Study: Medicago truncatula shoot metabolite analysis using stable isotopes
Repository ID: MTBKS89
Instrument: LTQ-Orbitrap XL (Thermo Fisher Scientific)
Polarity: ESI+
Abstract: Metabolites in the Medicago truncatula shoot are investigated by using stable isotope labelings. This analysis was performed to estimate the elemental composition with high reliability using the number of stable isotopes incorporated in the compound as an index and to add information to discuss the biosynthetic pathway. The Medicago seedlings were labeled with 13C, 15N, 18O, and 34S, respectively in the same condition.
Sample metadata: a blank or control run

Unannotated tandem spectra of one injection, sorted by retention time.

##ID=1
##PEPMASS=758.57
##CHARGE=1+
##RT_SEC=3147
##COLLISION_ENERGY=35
627.53/27%
629.49/31%
645.56/97%
646.53/50%
647.66/57%
657.54/28%
669.57/30%
699.63/36%
723.39/33%
738.62/54%
739.56/100%
740.50/49%
741.32/48%
742.04/27%

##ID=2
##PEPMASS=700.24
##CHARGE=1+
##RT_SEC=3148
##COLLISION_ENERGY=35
223.03/15%
267.13/25%
281.14/15%
297.05/8%
341.14/25%
355.13/55%
371.12/96%
429.17/34%
445.06/100%
502.79/7%
518.83/16%
601.66/7%
681.55/20%
682.59/7%

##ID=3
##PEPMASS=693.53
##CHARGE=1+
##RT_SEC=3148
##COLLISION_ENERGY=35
415.46/28%
437.38/46%
464.85/32%
545.49/26%
573.40/30%
595.57/40%
605.72/39%
612.95/26%
619.62/34%
629.79/25%
633.81/43%
647.42/57%
674.72/44%
675.54/100%

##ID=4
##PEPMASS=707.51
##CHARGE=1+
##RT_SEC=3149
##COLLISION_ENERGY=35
377.37/100%
463.25/7%
475.20/11%
507.44/8%
533.50/11%
537.62/8%
561.43/8%
577.49/8%
591.49/8%
647.65/19%
661.54/15%
688.74/21%
689.58/77%
690.78/16%

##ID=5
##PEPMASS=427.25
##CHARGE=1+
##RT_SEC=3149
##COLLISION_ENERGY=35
167.16/10%
171.10/3%
189.06/4%
209.16/3%
223.31/2%
255.21/2%
267.28/4%
295.24/3%
301.19/41%
315.20/100%
339.28/3%
353.28/2%
367.27/2%
409.18/4%

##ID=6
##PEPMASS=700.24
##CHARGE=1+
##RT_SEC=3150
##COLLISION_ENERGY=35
223.17/18%
267.08/23%
281.25/15%
341.11/16%
355.16/57%
371.04/94%
372.13/15%
429.07/29%
445.04/100%
446.07/13%
518.95/16%
600.56/16%
601.59/9%
683.46/10%

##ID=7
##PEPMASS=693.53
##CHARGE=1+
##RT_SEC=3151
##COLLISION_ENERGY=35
363.37/35%
433.47/15%
437.40/29%
447.43/12%
465.50/16%
505.36/19%
533.42/20%
563.37/26%
595.54/23%
619.58/12%
633.03/17%
633.85/24%
674.51/22%
675.68/100%

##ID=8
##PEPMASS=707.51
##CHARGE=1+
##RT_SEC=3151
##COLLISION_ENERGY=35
377.30/100%
378.21/12%
447.39/8%
459.44/11%
507.58/12%
519.42/11%
577.40/11%
589.58/8%
595.55/14%
646.75/9%
647.58/15%
688.58/23%
689.54/82%
690.35/20%

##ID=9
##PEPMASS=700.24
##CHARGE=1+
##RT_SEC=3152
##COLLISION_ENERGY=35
223.05/13%
267.10/21%
281.13/15%
341.20/17%
355.09/48%
371.04/100%
429.00/34%
444.42/13%
445.06/86%
518.82/17%
600.59/16%
601.57/11%
680.59/10%
681.58/14%

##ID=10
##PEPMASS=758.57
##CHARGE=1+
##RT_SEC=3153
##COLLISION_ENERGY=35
281.15/41%
477.38/38%
585.66/42%
628.59/35%
645.57/63%
646.66/72%
660.79/50%
669.73/47%
695.62/46%
697.66/59%
711.86/36%
739.43/100%
740.52/85%
741.45/65%

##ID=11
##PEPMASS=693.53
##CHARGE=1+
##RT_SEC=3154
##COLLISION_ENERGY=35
355.16/20%
363.35/32%
381.23/25%
437.29/62%
447.59/21%
505.28/23%
535.53/26%
537.73/26%
595.62/41%
604.79/31%
633.48/45%
647.58/31%
675.53/100%
677.65/23%

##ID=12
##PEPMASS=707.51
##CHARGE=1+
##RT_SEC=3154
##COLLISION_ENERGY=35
377.32/100%
378.45/9%
463.51/8%
477.53/7%
565.93/7%
592.41/7%
595.74/7%
633.49/8%
647.58/13%
661.61/20%
662.40/8%
688.53/10%
689.61/58%
690.67/23%

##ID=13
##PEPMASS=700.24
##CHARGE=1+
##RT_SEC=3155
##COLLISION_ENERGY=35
223.18/15%
251.07/7%
267.12/26%
281.15/15%
341.13/20%
355.13/43%
371.05/100%
372.04/10%
429.00/32%
445.02/95%
446.13/8%
518.98/17%
600.54/17%
681.49/7%

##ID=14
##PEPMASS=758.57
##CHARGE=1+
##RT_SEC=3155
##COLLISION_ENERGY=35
329.31/20%
502.44/21%
602.44/22%
645.56/65%
646.65/66%
657.29/17%
657.90/20%
669.34/27%
695.32/38%
698.06/46%
699.69/28%
711.67/19%
739.67/100%
740.62/45%

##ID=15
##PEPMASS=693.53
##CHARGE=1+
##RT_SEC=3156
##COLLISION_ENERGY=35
327.18/15%
363.41/18%
437.25/35%
489.36/21%
595.62/38%
605.31/17%
619.18/28%
633.52/18%
646.78/18%
647.50/15%
661.44/16%
674.79/41%
675.62/100%
676.82/22%

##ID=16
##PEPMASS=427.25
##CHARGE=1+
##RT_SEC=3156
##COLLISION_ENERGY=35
167.06/16%
171.04/3%
189.00/5%
209.20/4%
223.17/3%
237.26/3%
267.15/9%
295.25/3%
301.21/49%
315.21/100%
339.27/4%
353.27/3%
367.22/3%
409.43/6%

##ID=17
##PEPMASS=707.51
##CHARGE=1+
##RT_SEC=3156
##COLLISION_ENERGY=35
375.21/8%
376.64/15%
377.37/100%
378.26/12%
505.33/6%
577.37/6%
593.46/7%
633.59/7%
647.56/12%
649.75/6%
661.61/16%
688.84/19%
689.63/68%
690.54/9%

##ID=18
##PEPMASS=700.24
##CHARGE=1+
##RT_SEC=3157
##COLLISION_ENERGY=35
223.13/18%
267.18/20%
281.16/13%
341.08/18%
355.18/56%
371.03/89%
372.12/13%
429.06/34%
445.00/100%
446.03/14%
518.95/20%
600.45/14%
680.65/12%
681.63/10%

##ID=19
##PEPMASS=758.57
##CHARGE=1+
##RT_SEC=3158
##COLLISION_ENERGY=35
349.17/21%
501.44/22%
645.65/47%
646.63/73%
653.24/37%
657.74/32%
660.46/21%
670.15/50%
697.09/33%
697.82/43%
698.69/37%
739.76/100%
740.78/39%
741.74/25%

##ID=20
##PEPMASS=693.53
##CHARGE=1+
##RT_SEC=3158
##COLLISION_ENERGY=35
407.31/20%
415.45/28%
437.41/30%
465.47/26%
503.27/22%
519.59/20%
595.52/33%
619.43/22%
633.32/35%
647.50/87%
659.74/21%
661.64/22%
674.47/28%
675.50/100%

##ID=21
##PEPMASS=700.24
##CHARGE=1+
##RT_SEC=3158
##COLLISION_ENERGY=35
267.08/29%
281.28/21%
341.08/26%
355.12/33%
356.21/40%
371.03/73%
372.06/81%
429.06/18%
430.07/23%
444.92/57%
446.07/100%
518.89/18%
643.56/16%
683.53/37%

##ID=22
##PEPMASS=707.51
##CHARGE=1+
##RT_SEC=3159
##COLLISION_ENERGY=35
327.07/6%
377.31/100%
378.30/16%
477.22/6%
507.55/6%
517.51/6%
533.43/6%
561.54/6%
595.64/9%
646.96/10%
661.27/6%
688.59/21%
689.63/64%
690.70/21%

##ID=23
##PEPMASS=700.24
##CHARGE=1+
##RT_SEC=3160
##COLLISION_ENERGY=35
223.18/15%
267.12/23%
281.15/19%
341.21/19%
355.06/50%
371.03/100%
371.95/10%
429.02/32%
444.97/98%
445.98/13%
518.89/16%
600.58/17%
681.46/13%
682.70/9%

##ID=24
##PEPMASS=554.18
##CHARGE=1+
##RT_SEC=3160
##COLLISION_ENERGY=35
327.17/19%
351.21/13%
355.06/14%
370.47/13%
371.10/100%
423.43/16%
495.33/17%
507.59/16%
508.69/13%
509.39/32%
519.07/16%
535.55/74%
536.42/26%
537.22/99%

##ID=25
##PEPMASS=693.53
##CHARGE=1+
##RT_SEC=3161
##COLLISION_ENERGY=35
363.38/62%
411.34/47%
421.36/28%
435.44/29%
505.46/51%
519.61/47%
563.39/38%
573.73/28%
595.66/73%
633.55/41%
647.21/27%
659.48/29%
674.61/47%
675.63/100%

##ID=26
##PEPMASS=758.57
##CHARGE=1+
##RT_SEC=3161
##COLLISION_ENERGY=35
282.14/44%
478.43/35%
502.76/46%
571.73/31%
644.95/56%
645.69/46%
646.55/77%
649.51/38%
669.62/53%
683.61/32%
697.66/59%
699.24/46%
739.63/70%
740.53/100%

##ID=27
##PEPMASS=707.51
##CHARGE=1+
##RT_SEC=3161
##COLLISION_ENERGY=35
377.32/100%
378.33/11%
507.38/10%
519.56/9%
559.44/13%
577.78/11%
631.90/10%
633.57/15%
646.89/13%
647.63/10%
661.61/27%
688.69/25%
689.61/76%
690.54/21%

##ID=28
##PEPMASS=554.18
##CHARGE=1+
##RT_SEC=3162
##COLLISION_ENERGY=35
223.09/2%
355.13/3%
370.97/100%
495.50/1%
507.37/1%
509.38/1%
518.89/13%
534.60/1%
535.37/6%
536.32/19%
537.38/5%

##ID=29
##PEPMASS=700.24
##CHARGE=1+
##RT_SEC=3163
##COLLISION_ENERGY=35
223.23/15%
251.14/8%
267.13/24%
281.18/14%
341.12/24%
355.11/46%
371.11/88%
429.06/24%
445.12/100%
519.00/11%
601.71/7%
681.58/18%
682.48/9%
683.36/12%

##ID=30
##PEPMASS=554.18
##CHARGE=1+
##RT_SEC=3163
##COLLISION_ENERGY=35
251.34/11%
309.15/11%
327.17/16%
356.17/10%
370.98/19%
372.11/47%
407.29/19%
423.41/11%
425.40/12%
495.30/10%
509.22/22%
520.15/14%
537.25/100%
538.27/22%

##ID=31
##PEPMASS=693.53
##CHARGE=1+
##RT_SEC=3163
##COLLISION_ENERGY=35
363.53/24%
381.17/18%
437.37/29%
447.33/34%
573.51/18%
577.17/20%
591.74/53%
595.55/41%
619.57/25%
633.38/75%
647.46/37%
674.63/33%
675.59/100%
676.49/32%

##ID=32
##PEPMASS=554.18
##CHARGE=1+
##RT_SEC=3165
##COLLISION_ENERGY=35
223.11/1%
355.13/4%
370.97/100%
407.11/1%
465.43/1%
493.42/1%
494.49/1%
509.25/1%
518.90/12%
534.98/3%
536.31/20%
537.34/3%

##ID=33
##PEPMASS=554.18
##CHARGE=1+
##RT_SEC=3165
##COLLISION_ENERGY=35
235.09/11%
311.17/11%
327.02/16%
356.28/8%
372.01/29%
381.43/14%
407.02/11%
425.29/14%
481.47/11%
495.37/19%
509.24/29%
536.32/8%
537.32/100%
538.34/10%

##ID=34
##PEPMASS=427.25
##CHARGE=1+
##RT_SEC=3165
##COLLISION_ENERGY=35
167.16/15%
171.06/2%
189.09/3%
209.13/2%
237.01/2%
267.17/2%
283.27/2%
295.30/2%
297.06/1%
301.21/35%
315.30/100%
341.22/3%
353.32/2%
409.31/3%

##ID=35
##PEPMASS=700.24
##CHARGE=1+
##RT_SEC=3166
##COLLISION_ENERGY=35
223.03/10%
267.12/21%
281.15/12%
297.13/8%
341.16/20%
355.19/43%
370.98/88%
429.04/31%
444.96/100%
518.83/19%
601.62/10%
681.48/15%
682.53/8%
683.31/16%

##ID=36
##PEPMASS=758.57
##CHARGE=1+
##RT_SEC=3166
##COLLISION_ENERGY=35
478.82/51%
502.51/42%
645.62/82%
646.62/55%
660.91/44%
670.65/46%
695.49/50%
697.71/68%
698.86/70%
699.85/58%
714.97/44%
739.62/100%
740.44/78%
741.59/49%

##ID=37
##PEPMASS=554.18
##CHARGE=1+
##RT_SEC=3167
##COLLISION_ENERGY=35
314.58/2%
355.26/3%
365.31/2%
367.39/2%
371.01/100%
423.20/2%
493.94/2%
507.50/2%
509.09/3%
518.90/17%
534.48/3%
535.53/11%
536.48/16%
537.28/9%

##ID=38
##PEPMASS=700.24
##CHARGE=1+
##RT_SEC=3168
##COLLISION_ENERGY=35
223.14/11%
251.08/6%
267.05/24%
281.21/18%
296.97/6%
341.08/18%
355.17/49%
370.99/100%
429.04/31%
444.99/100%
519.02/12%
601.19/7%
681.67/13%
682.81/13%

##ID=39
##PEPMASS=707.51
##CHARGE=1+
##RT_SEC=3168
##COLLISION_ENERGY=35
375.28/12%
377.28/100%
378.37/15%
437.48/9%
445.51/8%
461.60/8%
507.46/12%
595.76/10%
617.36/8%
647.72/13%
661.58/11%
688.69/14%
689.58/79%
690.50/22%

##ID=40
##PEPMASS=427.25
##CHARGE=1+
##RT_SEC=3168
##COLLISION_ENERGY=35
167.11/12%
181.16/2%
189.17/3%
195.15/2%
209.25/3%
223.22/2%
237.26/3%
267.23/7%
283.24/3%
301.19/36%
315.29/100%
339.28/5%
369.43/2%
409.27/4%

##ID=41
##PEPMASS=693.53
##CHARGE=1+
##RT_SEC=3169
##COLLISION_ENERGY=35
363.28/21%
403.51/27%
419.52/17%
437.41/30%
445.05/16%
465.46/15%
535.77/23%
547.86/15%
595.51/23%
619.10/22%
633.35/42%
635.72/24%
674.76/60%
675.70/100%

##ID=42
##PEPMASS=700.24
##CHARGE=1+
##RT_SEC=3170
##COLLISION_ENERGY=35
223.10/13%
267.15/23%
281.25/19%
341.04/17%
355.16/53%
371.05/98%
372.04/11%
429.08/33%
445.03/100%
446.09/14%
518.88/15%
600.48/16%
601.52/12%
681.57/14%

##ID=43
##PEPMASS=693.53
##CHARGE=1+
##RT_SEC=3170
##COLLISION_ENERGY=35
363.31/54%
381.45/18%
407.70/20%
433.36/17%
437.26/31%
465.62/15%
489.37/20%
505.44/20%
548.17/15%
595.53/54%
633.63/33%
657.28/17%
674.90/19%
675.63/100%

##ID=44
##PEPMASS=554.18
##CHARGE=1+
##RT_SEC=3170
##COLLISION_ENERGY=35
327.35/10%
344.77/12%
353.38/9%
370.96/39%
394.11/10%
479.41/12%
493.59/12%
508.59/11%
509.26/30%
523.20/14%
526.57/13%
535.53/47%
536.61/61%
537.32/100%

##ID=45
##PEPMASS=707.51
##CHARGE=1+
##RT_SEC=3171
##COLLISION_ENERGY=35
377.28/100%
378.49/9%
503.65/7%
507.22/6%
519.48/6%
523.79/6%
646.58/12%
647.52/14%
649.45/9%
661.68/8%
688.70/15%
689.62/54%
690.55/17%
691.71/8%

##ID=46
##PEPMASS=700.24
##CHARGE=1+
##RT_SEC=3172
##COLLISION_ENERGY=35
223.08/13%
267.09/21%
281.23/13%
341.16/16%
355.16/43%
371.05/91%
372.02/9%
429.00/25%
445.03/100%
445.99/15%
518.95/13%
600.55/12%
680.75/11%
682.57/8%

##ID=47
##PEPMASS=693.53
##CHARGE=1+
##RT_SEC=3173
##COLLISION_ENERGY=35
363.34/73%
405.32/49%
437.37/100%
463.46/50%
465.47/58%
509.39/46%
537.75/44%
595.58/63%
633.43/59%
659.51/63%
661.33/40%
675.08/48%
675.70/75%
676.65/77%

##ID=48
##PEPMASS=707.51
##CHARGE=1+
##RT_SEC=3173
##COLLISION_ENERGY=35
377.27/100%
378.34/15%
505.94/7%
507.48/19%
519.39/8%
549.74/10%
595.55/10%
603.69/8%
619.49/22%
647.42/16%
660.99/7%
688.75/14%
689.61/78%
690.62/13%

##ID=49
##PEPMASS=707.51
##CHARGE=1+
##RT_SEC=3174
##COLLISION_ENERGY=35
303.34/6%
377.36/12%
378.42/8%
379.36/20%
567.53/5%
581.63/4%
597.54/13%
611.48/8%
621.50/4%
649.62/8%
665.46/7%
690.76/16%
691.64/100%
692.70/13%

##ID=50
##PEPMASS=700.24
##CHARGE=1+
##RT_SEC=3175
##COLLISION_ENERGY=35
223.14/16%
267.11/19%
281.19/15%
341.15/14%
355.09/47%
371.02/88%
372.00/11%
429.10/28%
445.02/100%
446.02/12%
518.79/12%
600.61/14%
681.54/13%
683.47/9%

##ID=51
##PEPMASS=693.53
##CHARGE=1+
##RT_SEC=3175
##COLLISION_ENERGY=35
277.40/45%
361.38/47%
363.29/90%
437.50/66%
563.41/47%
573.69/42%
595.52/100%
633.47/66%
635.11/81%
661.54/51%
674.55/62%
675.60/96%
676.50/46%
693.91/46%

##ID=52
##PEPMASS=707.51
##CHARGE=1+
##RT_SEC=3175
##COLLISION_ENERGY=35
269.07/8%
377.39/100%
378.48/14%
409.22/5%
433.73/5%
532.71/5%
561.55/10%
647.59/12%
651.56/6%
662.15/6%
673.55/6%
688.92/14%
689.65/51%
690.73/7%

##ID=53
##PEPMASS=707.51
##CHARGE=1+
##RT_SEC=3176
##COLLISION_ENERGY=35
377.44/14%
378.52/17%
379.43/16%
457.49/6%
525.53/7%
537.43/7%
579.16/5%
597.60/14%
611.61/9%
649.43/8%
665.66/11%
690.93/16%
691.61/100%
692.79/15%

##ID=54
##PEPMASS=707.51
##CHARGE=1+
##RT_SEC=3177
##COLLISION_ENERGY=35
377.27/100%
575.36/18%
607.66/19%
645.58/22%
647.57/17%
648.97/17%
653.47/31%
661.23/32%
671.32/37%
687.57/27%
688.56/42%
689.55/80%
690.63/44%
705.80/19%

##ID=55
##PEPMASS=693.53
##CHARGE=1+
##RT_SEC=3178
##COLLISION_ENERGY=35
363.18/31%
405.33/18%
433.52/17%
437.23/29%
463.61/16%
509.49/17%
545.71/19%
591.52/21%
595.51/26%
619.72/23%
633.65/37%
648.00/17%
674.55/18%
675.58/100%

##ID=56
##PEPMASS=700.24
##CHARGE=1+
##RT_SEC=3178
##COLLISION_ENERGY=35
223.14/13%
267.10/18%
281.05/10%
297.01/7%
341.23/21%
355.15/32%
371.03/100%
429.05/28%
444.52/10%
445.14/82%
518.86/18%
587.51/8%
681.56/15%
683.30/7%

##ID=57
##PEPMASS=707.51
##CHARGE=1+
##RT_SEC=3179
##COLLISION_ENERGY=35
303.39/6%
377.41/15%
378.58/10%
379.48/17%
567.49/9%
595.47/6%
597.69/12%
609.74/7%
611.81/7%
649.48/6%
651.46/5%
690.64/16%
691.59/100%
692.59/17%

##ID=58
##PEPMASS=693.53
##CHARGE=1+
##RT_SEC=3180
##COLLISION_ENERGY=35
437.46/24%
463.42/30%
576.55/28%
577.54/56%
631.58/29%
633.63/24%
645.59/22%
657.38/24%
673.68/52%
674.77/100%
675.54/46%
676.61/37%
677.76/24%
691.61/34%

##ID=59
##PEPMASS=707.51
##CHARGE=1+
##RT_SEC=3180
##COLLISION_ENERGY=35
319.09/7%
377.24/100%
378.31/15%
463.55/6%
485.43/8%
507.62/10%
619.61/6%
647.55/12%
661.28/11%
671.40/6%
679.61/8%
688.95/37%
689.69/58%
690.52/7%

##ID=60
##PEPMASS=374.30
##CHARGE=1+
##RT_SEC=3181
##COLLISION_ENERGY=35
233.05/25%
255.07/18%
311.32/32%
312.26/33%
321.55/16%
325.08/18%
328.46/49%
330.70/19%
338.85/26%
339.48/30%
356.12/90%
357.06/100%
358.09/31%
359.42/17%
